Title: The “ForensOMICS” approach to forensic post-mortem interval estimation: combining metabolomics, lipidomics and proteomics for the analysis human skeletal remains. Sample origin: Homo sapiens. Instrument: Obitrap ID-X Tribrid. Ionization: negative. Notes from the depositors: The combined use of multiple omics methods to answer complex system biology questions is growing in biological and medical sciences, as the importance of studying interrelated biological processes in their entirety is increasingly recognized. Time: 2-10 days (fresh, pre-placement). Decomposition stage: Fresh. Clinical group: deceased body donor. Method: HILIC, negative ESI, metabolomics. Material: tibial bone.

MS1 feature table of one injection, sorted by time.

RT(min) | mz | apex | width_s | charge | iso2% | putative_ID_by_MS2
2.18 | 419.049 | 2.3e5 | 7 | 1 | 22 |
2.27 | 599.318 | 2.0e5 | 6 | 1 | - | LPI 18:0, C27H53O12P [M-H]-
2.32 | 659.505 | 6.3e5 | 4 | 1 | 19 |
2.32 | 773.591 | 3.3e5 | 5 | 1 | 30 |
2.32 | 655.470 | 2.4e5 | 3 | 1 | 19 |
2.32 | 626.367 | 2.1e5 | 5 | 1 | 16 |
2.33 | 395.218 | 3.5e5 | 4 | 1 | - |
2.33 | 731.544 | 2.0e5 | 5 | 1 | 24 |
2.33 | 512.281 | 1.8e5 | 5 | 1 | 12 |
2.33 | 524.297 | 1.8e5 | 11 | 1 | - | C24H47NO9P-
2.39 | 676.303 | 1.8e5 | 7 | 1 | - |
2.39 | 669.455 | 1.8e5 | 6 | 1 | - |
2.40 | 691.395 | 1.7e5 | 6 | 1 | 34 |
2.41 | 540.328 | 4.5e6 | 7 | 1 | 6 |
2.41 | 608.316 | 3.7e5 | 7 | 1 | - | C26H52NNaO11P-
2.41 | 447.062 | 1.8e5 | 6 | 1 | 28 |
2.43 | 701.424 | 5.3e5 | 7 | 1 | 11 | C40H61O10-
2.43 | 655.418 | 3.4e5 | 7 | 1 | 14 |
2.44 | 488.282 | 7.3e5 | 6 | - | - |
2.44 | 707.544 | 5.2e5 | 5 | 1 | 17 |
2.45 | 749.591 | 9.6e5 | 5 | 1 | 24 |
2.45 | 371.219 | 7.6e5 | 5 | 1 | - |
2.45 | 403.156 | 5.5e5 | 5 | 1 | - |
2.45 | 602.368 | 3.4e5 | 6 | 1 | 15 |
2.45 | 439.206 | 2.5e5 | 5 | 1 | - |
2.46 | 635.505 | 3.1e6 | 6 | 1 | 14 |
2.46 | 607.471 | 1.6e6 | 4 | 1 | 11 | C40H63O4-
2.46 | 566.344 | 1.5e6 | 7 | 1 | 6 | LPC 18:1, C26H52NO7P [M+HCOO]-
2.46 | 452.276 | 4.2e5 | 6 | 1 | - | LPE 16:0, C21H44NO7P [M-H]-
2.46 | 629.452 | 2.4e5 | 4 | 1 | 11 |
2.46 | 419.255 | 2.1e5 | 5 | 1 | - |
2.47 | 479.328 | 4.8e5 | 5 | 1 | - |
2.47 | 368.081 | 3.3e5 | 57 | - | - |
2.47 | 505.209 | 1.7e5 | 6 | 1 | - |
2.48 | 381.274 | 2.0e5 | 6 | - | - |
2.49 | 489.285 | 2.3e5 | 6 | - | - |
2.50 | 353.141 | 1.5e6 | 5 | 1 | 3 |
2.50 | 633.486 | 6.6e5 | 3 | 1 | - | C42H65O4-
2.50 | 439.304 | 3.8e5 | 6 | 1 | - |
2.50 | 422.326 | 1.9e5 | 6 | 1 | - |
2.51 | 429.172 | 1.9e5 | 4 | 1 | - |
2.52 | 514.297 | 3.3e5 | 4 | 1 | 8 |
2.52 | 775.607 | 3.3e5 | 4 | 1 | 21 |
2.53 | 661.521 | 1.4e6 | 5 | 1 | 13 |
2.53 | 478.292 | 5.4e5 | 8 | 1 | 6 | LPE 18:1, C23H46NO7P [M-H]-
2.53 | 397.234 | 3.8e5 | 5 | 1 | - |
2.53 | 659.502 | 3.3e5 | 4 | 1 | - |
2.53 | 583.471 | 1.9e5 | 3 | - | - |
2.53 | 673.541 | 1.7e5 | 5 | 1 | - |
2.54 | 609.486 | 5.9e5 | 4 | 1 | - |
2.55 | 524.334 | 2.0e6 | 5 | 1 | - |
2.55 | 528.342 | 1.8e5 | 5 | 1 | - |
2.56 | 405.266 | 2.2e6 | 5 | 1 | 3 |
2.56 | 658.397 | 7.6e5 | 15 | 1 | - |
2.56 | 437.265 | 3.2e5 | 5 | 1 | - |
2.56 | 398.130 | 2.0e5 | 5 | 1 | - |
2.57 | 377.271 | 1.6e7 | 11 | 1 | 4 |
2.57 | 416.372 | 5.4e6 | 6 | 1 | 4 |
2.57 | 491.357 | 4.8e6 | 17 | 1 | - |
2.57 | 379.156 | 3.2e6 | 6 | 1 | 5 |
2.57 | 559.471 | 2.5e6 | 4 | 1 | 7 |
2.57 | 449.310 | 2.3e6 | 44 | 1 | 6 |
2.57 | 611.505 | 1.4e6 | 6 | 1 | 11 | C40H67O4-
2.57 | 544.311 | 7.9e5 | 7 | 1 | 11 |
2.57 | 419.318 | 5.1e5 | 15 | - | - |
2.57 | 616.350 | 4.7e5 | 16 | 1 | - |
2.57 | 691.534 | 3.8e5 | 6 | 1 | 19 |
2.57 | 569.334 | 3.5e5 | 11 | 1 | 17 |
2.57 | 725.591 | 3.3e5 | 7 | 1 | 22 |
2.57 | 403.286 | 3.0e5 | 11 | 1 | - |
2.57 | 554.344 | 2.9e5 | 6 | 1 | 9 |
2.57 | 464.282 | 2.8e5 | 8 | 1 | - |
2.57 | 588.263 | 2.8e5 | 6 | 1 | 15 |
2.57 | 439.341 | 2.8e5 | 5 | 1 | - |
2.57 | 397.087 | 2.0e5 | 6 | 1 | - |
2.57 | 639.500 | 1.9e5 | 4 | 1 | - |
2.57 | 581.452 | 1.8e5 | 4 | 1 | - |
2.57 | 683.544 | 1.8e5 | 7 | 1 | - |
2.58 | 499.362 | 3.4e5 | 6 | 1 | 12 | C28H51O7-
2.58 | 550.349 | 3.3e5 | 5 | 1 | - |
2.59 | 494.358 | 2.3e5 | 6 | 1 | - |
2.60 | 436.281 | 5.4e6 | 5 | 1 | 5 | C21H43NO6P-
2.60 | 367.242 | 8.5e5 | 12 | 1 | 43 |
2.60 | 504.269 | 3.8e5 | 5 | 1 | - |
2.61 | 526.349 | 1.0e6 | 5 | 1 | 4 | C25H53NO8P-
2.61 | 353.182 | 8.8e5 | 4 | 1 | 17 |
2.61 | 463.341 | 7.5e5 | 4 | 1 | 5 | C28H47O5-
2.61 | 525.377 | 5.5e5 | 6 | 1 | 7 | C30H53O7-
2.61 | 394.261 | 4.4e5 | 15 | - | - |
2.61 | 351.185 | 2.5e5 | 5 | - | - |
2.61 | 352.188 | 2.4e5 | 4 | - | - |
2.61 | 372.274 | 2.3e5 | 4 | 1 | - |
2.61 | 697.390 | 2.0e5 | 5 | 1 | - |
2.61 | 387.161 | 1.8e5 | 4 | 1 | 98 |
2.62 | 581.138 | 2.4e5 | 5 | - | - |
2.62 | 481.329 | 2.2e5 | 14 | - | - |
2.62 | 413.244 | 1.9e5 | 4 | 1 | 35 |
2.63 | 508.347 | 2.1e5 | 13 | - | - |
2.64 | 462.297 | 1.3e6 | 7 | 1 | 5 |
2.65 | 552.365 | 6.1e5 | 7 | 1 | - |
2.66 | 637.520 | 1.8e5 | 8 | 1 | 13 |
2.66 | 405.172 | 1.8e5 | 5 | 1 | - |
2.77 | 431.188 | 2.3e5 | 5 | 1 | - |
2.78 | 663.536 | 1.7e6 | 3 | 1 | 14 | C44H71O4-
2.78 | 777.622 | 3.8e5 | 3 | 1 | 22 |
2.78 | 516.313 | 2.9e5 | 3 | 1 | - |
2.78 | 481.329 | 2.3e5 | 4 | 1 | 45 |
2.78 | 735.575 | 2.0e5 | 3 | 1 | 18 |
2.79 | 568.359 | 7.8e6 | 7 | 1 | 6 |
2.79 | 367.242 | 9.5e5 | 5 | - | - |
2.79 | 379.267 | 8.8e5 | 14 | 1 | - |
2.79 | 383.290 | 5.4e5 | 5 | 1 | - |
2.79 | 494.358 | 4.0e5 | 6 | - | - |
2.79 | 369.239 | 3.3e5 | 5 | 1 | - |
2.79 | 587.504 | 3.3e5 | 4 | 1 | - |
2.79 | 565.445 | 3.2e5 | 6 | 1 | - | C34H61O6-
2.80 | 355.157 | 2.9e6 | 5 | 1 | 3 |
2.80 | 511.471 | 3.9e5 | 4 | 1 | 8 | C32H63O4-
2.81 | 772.321 | 2.7e5 | 5 | 1 | - |
2.81 | 374.130 | 2.3e5 | 4 | 1 | 33 |
2.81 | 840.308 | 1.8e5 | 5 | 1 | - |
2.82 | 636.347 | 8.1e5 | 6 | 1 | 6 |
2.82 | 704.334 | 4.2e5 | 6 | - | - |
2.82 | 493.358 | 4.0e5 | 15 | - | - |
2.82 | 579.410 | 3.7e5 | 5 | 1 | - |
2.82 | 482.358 | 2.1e5 | 5 | 1 | - |
2.82 | 564.264 | 2.0e5 | 5 | 1 | - |
2.83 | 537.487 | 9.8e5 | 3 | 1 | - | C34H65O4-
2.83 | 420.321 | 2.3e5 | 9 | 1 | - |
2.84 | 465.302 | 1.7e6 | 4 | 1 | 12 |
2.84 | 509.328 | 8.3e5 | 9 | 1 | 7 | C29H49O5S-
2.84 | 591.460 | 7.1e5 | 9 | 1 | 9 | C36H63O6-
2.84 | 450.297 | 4.7e5 | 7 | - | - |
2.84 | 403.286 | 3.1e5 | 14 | 1 | - |
2.84 | 405.302 | 2.6e5 | 13 | 1 | - |
2.84 | 594.375 | 2.2e5 | 6 | 1 | - |
2.84 | 513.377 | 1.8e5 | 5 | 1 | - |
2.85 | 377.271 | 2.1e7 | 11 | 1 | 2 |
2.85 | 480.307 | 1.1e7 | 6 | 1 | - |
2.85 | 613.520 | 2.7e6 | 7 | 1 | - |
2.85 | 382.174 | 1.3e6 | 10 | - | - |
2.85 | 405.266 | 1.1e6 | 8 | - | - |
2.85 | 544.311 | 9.3e5 | 12 | 1 | 11 |
2.85 | 727.607 | 4.7e5 | 8 | 1 | 21 |
2.85 | 585.484 | 4.2e5 | 4 | 1 | - |
2.85 | 616.282 | 3.8e5 | 5 | 1 | - |
2.85 | 580.528 | 3.6e5 | 4 | 1 | - |
2.85 | 477.323 | 2.8e5 | 5 | 1 | - |
2.85 | 812.581 | 2.7e5 | 6 | 1 | 16 |
2.85 | 379.177 | 2.4e5 | 10 | - | - |
2.85 | 494.292 | 2.2e5 | 4 | - | - |
2.85 | 511.173 | 2.2e5 | 16 | - | - |
2.85 | 397.087 | 2.2e5 | 9 | - | - |
2.85 | 642.518 | 2.0e5 | 6 | - | - |
2.85 | 1003.668 | 1.9e5 | 5 | 1 | 26 |
2.85 | 591.387 | 1.8e5 | 5 | 1 | - |
2.85 | 417.221 | 1.7e5 | 7 | 1 | - |
2.85 | 476.347 | 1.7e5 | 5 | - | - |
2.86 | 684.269 | 2.4e5 | 5 | 1 | - |
2.88 | 563.502 | 1.3e7 | 4 | 1 | 9 |
2.88 | 381.172 | 4.7e6 | 10 | - | - |
2.88 | 548.295 | 7.5e5 | 6 | 1 | 7 |
2.88 | 482.313 | 4.1e5 | 6 | - | - |
2.88 | 641.515 | 3.8e5 | 6 | - | - |
2.88 | 406.269 | 2.6e5 | 8 | - | - |
2.88 | 615.524 | 2.5e5 | 8 | - | - |
2.88 | 506.323 | 2.2e5 | 5 | 1 | - |
2.88 | 685.560 | 2.2e5 | 8 | - | - |
2.88 | 383.176 | 2.0e5 | 8 | - | - |
2.89 | 452.921 | 4.4e5 | 14 | - | - |
2.89 | 384.933 | 4.4e5 | 14 | - | - |
2.89 | 520.908 | 3.1e5 | 14 | 1 | - |
2.89 | 378.916 | 2.5e5 | 17 | - | - |
2.89 | 646.424 | 2.2e5 | 7 | 1 | 13 |
2.89 | 508.373 | 2.2e5 | 7 | 1 | - |
2.89 | 530.358 | 1.9e5 | 7 | 1 | - |
2.89 | 685.486 | 1.8e5 | 9 | - | - |
2.89 | 923.501 | 1.7e5 | 6 | 1 | 24 |
2.89 | 455.248 | 1.7e5 | 9 | - | - |
2.90 | 503.339 | 2.1e5 | 6 | - | - |
2.90 | 605.426 | 1.8e5 | 7 | - | - |
2.90 | 477.156 | 1.8e5 | 9 | 1 | - |
2.91 | 590.279 | 3.3e5 | 8 | - | - |
2.91 | 365.279 | 1.9e5 | 5 | 1 | - |
2.92 | 479.318 | 5.1e5 | 4 | - | - |
2.92 | 691.534 | 4.2e5 | 12 | 1 | 19 |
2.92 | 496.339 | 3.8e5 | 4 | 1 | - |
2.92 | 496.373 | 3.0e5 | 5 | 1 | - |
2.92 | 569.334 | 2.7e5 | 14 | 1 | - |
2.92 | 605.403 | 2.7e5 | 4 | 1 | 14 |
2.93 | 370.295 | 7.4e5 | 5 | 1 | - |
2.93 | 711.502 | 2.5e5 | 7 | - | - |
2.93 | 400.146 | 2.3e5 | 8 | - | - |
2.93 | 589.518 | 2.3e5 | 5 | 1 | - | C38H69O4-
2.95 | 367.242 | 9.6e5 | 5 | 1 | 36 |
2.96 | 360.266 | 2.8e5 | 4 | 1 | 26 |
2.97 | 639.536 | 2.8e5 | 5 | 1 | - |
2.97 | 481.328 | 2.3e5 | 5 | 1 | 41 |
2.97 | 577.445 | 2.1e5 | 4 | 1 | - |
2.98 | 655.156 | 6.6e5 | 5 | 1 | 43 |
2.98 | 407.187 | 2.1e5 | 4 | 1 | - |
2.99 | 552.365 | 2.5e5 | 6 | 1 | - |
2.99 | 537.377 | 2.0e5 | 7 | 1 | 27 |
3.08 | 464.312 | 2.5e6 | 6 | 1 | 4 | C23H47NO6P-
3.08 | 532.300 | 2.5e5 | 6 | 1 | 5 |
3.11 | 554.380 | 3.7e5 | 6 | 1 | 6 | C27H57NO8P-
3.15 | 369.299 | 2.4e5 | 5 | 1 | - |
3.26 | 521.382 | 5.7e5 | 8 | 1 | 7 |
3.29 | 593.476 | 5.3e5 | 9 | 1 | 9 | C36H65O6-
3.34 | 508.347 | 2.7e5 | 15 | 1 | - |
3.35 | 542.368 | 4.9e5 | 8 | 1 | 9 |
3.35 | 481.328 | 2.9e5 | 8 | 1 | - |
3.36 | 383.187 | 3.6e6 | 7 | 1 | 3 |
3.36 | 525.377 | 1.5e6 | 5 | 1 | 7 | C30H53O7-
3.36 | 492.360 | 1.4e6 | 13 | - | - |
3.36 | 515.349 | 1.2e6 | 6 | 1 | 30 |
3.36 | 367.242 | 1.1e6 | 8 | 1 | - |
3.36 | 658.397 | 5.9e5 | 10 | 1 | - |
3.36 | 379.267 | 5.8e5 | 9 | - | - |
3.36 | 394.261 | 5.6e5 | 9 | 1 | 14 |
3.36 | 567.533 | 5.4e5 | 4 | 1 | 9 | C36H71O4-
3.36 | 615.536 | 4.9e5 | 7 | 1 | 15 | C40H71O4-
3.36 | 616.350 | 3.3e5 | 11 | 1 | 18 |
3.36 | 687.502 | 2.3e5 | 5 | 1 | 9 |
3.36 | 439.352 | 2.2e5 | 8 | 1 | 27 |
3.36 | 381.193 | 2.0e5 | 7 | 1 | - |
3.36 | 569.334 | 1.8e5 | 9 | - | - |
3.36 | 487.352 | 1.7e5 | 5 | 1 | - |
3.37 | 479.372 | 2.1e6 | 6 | 1 | 6 |
3.37 | 544.311 | 4.0e5 | 7 | 1 | 15 |
3.37 | 405.266 | 3.0e5 | 6 | 1 | - |
3.37 | 402.161 | 2.4e5 | 5 | 1 | 35 |
3.37 | 691.534 | 2.3e5 | 7 | 1 | 20 |
3.37 | 592.294 | 1.9e5 | 5 | 1 | 12 |
3.37 | 403.286 | 1.9e5 | 9 | 1 | - |
3.39 | 713.518 | 7.1e5 | 8 | 1 | 12 |
3.39 | 369.239 | 3.9e5 | 8 | - | - |
3.39 | 390.890 | 1.7e5 | 13 | - | - |
3.40 | 493.358 | 2.9e5 | 12 | - | - |
3.41 | 641.552 | 3.8e5 | 4 | 1 | 13 |
3.41 | 509.382 | 2.6e5 | 6 | 1 | 9 |
3.41 | 593.549 | 2.5e5 | 4 | 1 | - | C38H73O4-
3.42 | 409.203 | 6.5e5 | 5 | 1 | 4 |
3.42 | 703.489 | 2.2e5 | 8 | - | - |
3.43 | 730.509 | 3.1e5 | 9 | 1 | 13 |
3.43 | 362.281 | 2.4e5 | 4 | 1 | 35 |
3.44 | 372.310 | 2.6e5 | 5 | 1 | - |
3.49 | 729.175 | 6.0e5 | 6 | 1 | 45 |
3.50 | 403.262 | 3.1e5 | 5 | 1 | - | C28H35O2-
3.57 | 427.232 | 3.5e6 | 6 | 1 | 6 |
3.57 | 417.203 | 6.6e5 | 6 | 1 | 38 |
3.57 | 381.227 | 2.3e5 | 6 | 1 | - |
3.68 | 961.600 | 4.6e5 | 6 | 1 | 27 |
3.68 | 951.571 | 2.0e5 | 6 | 1 | 46 |
3.84 | 505.330 | 2.1e5 | 6 | - | - | C33H45O4-
3.91 | 469.258 | 2.8e5 | 6 | 1 | 63 |
3.93 | 566.245 | 2.1e5 | 6 | 1 | 65 |
4.06 | 459.324 | 5.4e5 | 6 | 1 | 8 |
4.22 | 803.193 | 4.1e5 | 5 | 1 | 59 |
4.24 | 1151.700 | 5.6e5 | 7 | 1 | 24 |
4.27 | 505.330 | 1.8e5 | 16 | - | - | C33H45O4-
4.43 | 459.325 | 4.2e5 | 6 | 1 | 9 |
4.63 | 505.330 | 9.3e5 | 6 | 1 | 8 | C33H45O4-
4.64 | 619.307 | 3.9e5 | 6 | 1 | 14 |
4.66 | 522.320 | 2.5e5 | 6 | - | - |
4.89 | 461.362 | 2.8e5 | 7 | 1 | 6 | C29H49O4-
5.19 | 877.212 | 2.8e5 | 6 | 1 | 70 |
5.27 | 505.330 | 2.7e5 | 6 | 1 | 8 | C33H45O4-
5.30 | 719.532 | 3.0e6 | 6 | 1 | 10 |
5.30 | 459.325 | 4.0e5 | 7 | 1 | 7 |
5.31 | 787.518 | 3.3e5 | 6 | 1 | 11 |
5.43 | 813.534 | 2.5e5 | 7 | 1 | 13 | C41H79N2NaO10P-
5.44 | 695.507 | 3.6e5 | 13 | 1 | - |
5.44 | 745.547 | 2.5e6 | 7 | 1 | 11 | C39H77N2O6P [M+HCOO]-
5.49 | 479.372 | 5.9e5 | 5 | 1 | 8 | C29H51O5-
5.51 | 446.374 | 1.7e5 | 6 | 1 | - |
5.58 | 679.512 | 3.2e5 | 19 | - | - |
5.72 | 721.547 | 3.1e5 | 6 | 1 | 12 | SM 32:0;O2, C37H77N2O6P [M+HCOO]-
5.76 | 552.461 | 2.0e5 | 6 | 1 | 8 |
5.78 | 572.429 | 5.0e6 | 6 | 1 | 8 |
5.89 | 733.547 | 2.3e6 | 6 | 1 | 11 |
5.89 | 801.534 | 2.8e5 | 6 | 1 | 12 |
5.89 | 885.546 | 2.1e5 | 6 | 1 | 19 |
5.92 | 643.440 | 2.9e5 | 6 | 1 | 10 |
6.07 | 763.558 | 1.1e6 | 6 | 1 | 12 |
6.07 | 831.545 | 1.7e5 | 6 | 1 | 14 |
6.08 | 1068.663 | 2.9e5 | 6 | 1 | 26 | C53H98NO20-
6.09 | 598.503 | 2.1e5 | 7 | 1 | 11 | C35H68NO6-
6.16 | 951.229 | 3.5e5 | 5 | 1 | 73 |
6.24 | 559.344 | 2.2e5 | 109 | - | - |
6.36 | 906.612 | 6.3e5 | 5 | 1 | 19 | C47H88NO15-
6.41 | 952.527 | 1.9e5 | 11 | - | - |
6.41 | 617.352 | 1.7e5 | 14 | - | - |
6.42 | 805.521 | 2.5e5 | 9 | - | - |
6.42 | 945.506 | 2.0e5 | 9 | - | - |
6.43 | 737.535 | 6.5e5 | 8 | - | - |
6.43 | 884.540 | 5.0e5 | 9 | - | - |
6.43 | 1173.756 | 3.7e5 | 6 | 1 | - |
6.43 | 747.643 | 2.9e5 | 7 | 1 | - |
6.43 | 747.627 | 2.6e5 | 6 | 1 | - |
6.43 | 800.530 | 2.1e5 | 7 | 1 | 10 |
6.45 | 739.534 | 2.6e5 | 8 | 1 | 11 |
6.46 | 747.563 | 5.2e7 | 7 | 1 | 11 |
6.46 | 815.550 | 4.7e6 | 8 | 1 | 13 |
6.46 | 883.537 | 1.0e6 | 9 | - | - |
6.46 | 687.538 | 8.9e5 | 7 | 1 | 9 |
6.46 | 799.527 | 4.4e5 | 8 | - | - |
6.46 | 877.520 | 4.2e5 | 8 | 1 | 14 |
6.46 | 738.539 | 3.1e5 | 8 | - | - |
6.46 | 764.552 | 2.3e5 | 8 | - | - |
6.49 | 951.523 | 3.6e5 | 11 | - | - |
6.49 | 1175.770 | 3.4e5 | 7 | 1 | 43 |
6.53 | 659.511 | 4.3e5 | 5 | 1 | 8 |
6.57 | 841.565 | 2.1e5 | 7 | 1 | 15 | C43H83N2NaO10P-
6.59 | 773.578 | 1.3e6 | 7 | 1 | 14 | SM 36:2;O2, C41H81N2O6P [M+HCOO]-
6.59 | 577.445 | 4.9e5 | 5 | 1 | 10 |
6.60 | 623.450 | 2.5e5 | 6 | 1 | 11 |
6.71 | 802.557 | 3.1e5 | 6 | 1 | 15 |
6.75 | 668.454 | 1.2e6 | 5 | 1 | 16 |
6.77 | 554.476 | 5.6e6 | 6 | 1 | 8 | C33H64NO5-
6.77 | 544.448 | 2.5e6 | 5 | 1 | 30 |
6.77 | 571.466 | 1.6e6 | 5 | - | - |
6.77 | 622.464 | 3.9e5 | 6 | 1 | - |
6.77 | 593.487 | 2.2e5 | 6 | 1 | 9 |
6.78 | 761.578 | 2.5e5 | 6 | 1 | - |
6.81 | 744.561 | 6.2e5 | 6 | 1 | 13 | C41H78NO10-
6.82 | 749.578 | 9.2e6 | 6 | 1 | 12 |
6.82 | 817.565 | 1.3e6 | 6 | 1 | 12 | C41H83N2NaO10P-
6.82 | 616.350 | 3.2e5 | 70 | - | - |
6.82 | 953.539 | 2.4e5 | 6 | 1 | 15 |
6.82 | 739.549 | 2.1e5 | 6 | 1 | 36 |
6.83 | 885.552 | 4.6e5 | 6 | 1 | 14 |
6.83 | 689.554 | 1.8e5 | 6 | 1 | - |
6.87 | 580.492 | 6.8e6 | 5 | 1 | 8 | C35H66NO5-
6.87 | 570.463 | 2.7e6 | 6 | - | - |
6.87 | 597.482 | 1.7e6 | 6 | 1 | 8 |
6.87 | 694.469 | 1.1e6 | 6 | 1 | 17 |
6.87 | 572.462 | 8.7e5 | 6 | 1 | 7 |
6.87 | 648.479 | 4.3e5 | 6 | 1 | 9 | C36H67NNaO7-
6.87 | 619.503 | 2.7e5 | 5 | 1 | 10 |
6.87 | 593.440 | 2.7e5 | 5 | 1 | 10 |
6.93 | 639.445 | 2.6e5 | 5 | 1 | 10 |
6.96 | 1025.248 | 3.7e5 | 5 | 1 | 81 |
6.97 | 761.578 | 2.9e6 | 6 | 1 | 14 |
6.97 | 829.565 | 4.7e5 | 6 | 1 | 18 |
6.97 | 897.552 | 1.7e5 | 5 | 1 | 15 |
7.02 | 559.344 | 2.7e5 | 35 | 1 | 11 |
7.09 | 508.347 | 3.4e5 | 70 | 1 | - |
7.10 | 606.508 | 2.1e5 | 7 | 1 | - |
7.11 | 546.463 | 2.0e5 | 4 | 1 | 37 |
7.11 | 403.286 | 1.9e5 | 9 | - | - |
7.12 | 556.492 | 2.8e5 | 5 | 1 | 9 |
7.12 | 788.541 | 1.7e5 | 9 | 1 | 17 |
7.13 | 377.271 | 1.4e7 | 6 | 1 | 3 |
7.13 | 367.242 | 1.9e6 | 6 | 1 | 36 |
7.13 | 394.261 | 1.0e6 | 6 | 1 | 3 |
7.13 | 691.534 | 7.9e5 | 6 | 1 | 23 |
7.13 | 658.397 | 7.2e5 | 42 | 1 | 20 |
7.13 | 455.248 | 5.3e5 | 6 | 1 | 9 |
7.13 | 730.436 | 4.9e5 | 13 | 1 | 28 |
7.13 | 416.282 | 4.8e5 | 7 | 1 | - |
7.13 | 805.620 | 4.1e5 | 8 | 1 | 31 |
7.13 | 544.311 | 3.9e5 | 8 | 1 | 11 |
7.13 | 485.271 | 3.7e5 | 4 | 1 | 5 |
7.13 | 683.420 | 3.6e5 | 8 | 1 | 24 |
7.13 | 569.334 | 2.9e5 | 9 | - | - |
7.13 | 452.921 | 2.8e5 | 14 | 1 | - |
7.13 | 764.577 | 2.1e5 | 20 | - | - |
7.13 | 421.297 | 2.0e5 | 8 | 1 | - |
7.13 | 582.878 | 2.0e5 | 13 | - | - |
7.14 | 641.373 | 3.7e5 | 18 | - | - |
7.14 | 514.891 | 2.6e5 | 14 | - | - |
7.15 | 378.916 | 4.1e5 | 9 | 1 | - |
7.15 | 384.933 | 2.7e5 | 34 | 1 | - |
7.15 | 446.904 | 2.4e5 | 30 | 1 | - |
7.17 | 520.908 | 2.0e5 | 17 | - | - |
7.17 | 600.518 | 1.8e5 | 5 | 1 | - | C35H70NO6-
7.18 | 530.368 | 1.8e5 | 57 | 1 | - |
7.23 | 489.393 | 1.0e6 | 6 | 1 | 7 | C31H53O4-
7.25 | 568.492 | 3.5e6 | 6 | 1 | 8 | C34H66NO5-
7.25 | 558.463 | 1.6e6 | 6 | 1 | 32 |
7.25 | 585.482 | 9.2e5 | 6 | 1 | 10 |
7.25 | 682.469 | 6.6e5 | 5 | 1 | 15 |
7.27 | 636.479 | 2.2e5 | 6 | 1 | 10 | C35H67NNaO7-
7.30 | 598.503 | 1.6e6 | 5 | 1 | 9 | C35H68NO6-
7.30 | 588.474 | 8.9e5 | 5 | 1 | 30 |
7.30 | 607.455 | 7.8e5 | 5 | 1 | 11 |
7.30 | 615.493 | 3.8e5 | 5 | 1 | 7 |
7.30 | 712.480 | 2.0e5 | 5 | 1 | 20 |
7.31 | 763.594 | 2.9e5 | 5 | 1 | 13 | SM 35:0;O2, C40H83N2O6P [M+HCOO]-
7.38 | 865.585 | 2.8e5 | 5 | 1 | 12 |
7.38 | 563.429 | 2.2e5 | 5 | 1 | - |
7.38 | 594.508 | 1.8e5 | 6 | 1 | 11 |
7.39 | 778.557 | 1.8e6 | 5 | 1 | 14 |
7.39 | 846.544 | 3.0e5 | 5 | 1 | 15 |
7.41 | 559.344 | 3.0e5 | 29 | 1 | - |
7.44 | 765.567 | 2.8e5 | 7 | 1 | - |
7.45 | 775.594 | 1.1e7 | 5 | 1 | 12 | C42H84N2O8P-
7.45 | 843.581 | 1.7e6 | 6 | 1 | 15 | C43H85N2NaO10P-
7.45 | 911.568 | 5.9e5 | 6 | 1 | 14 |
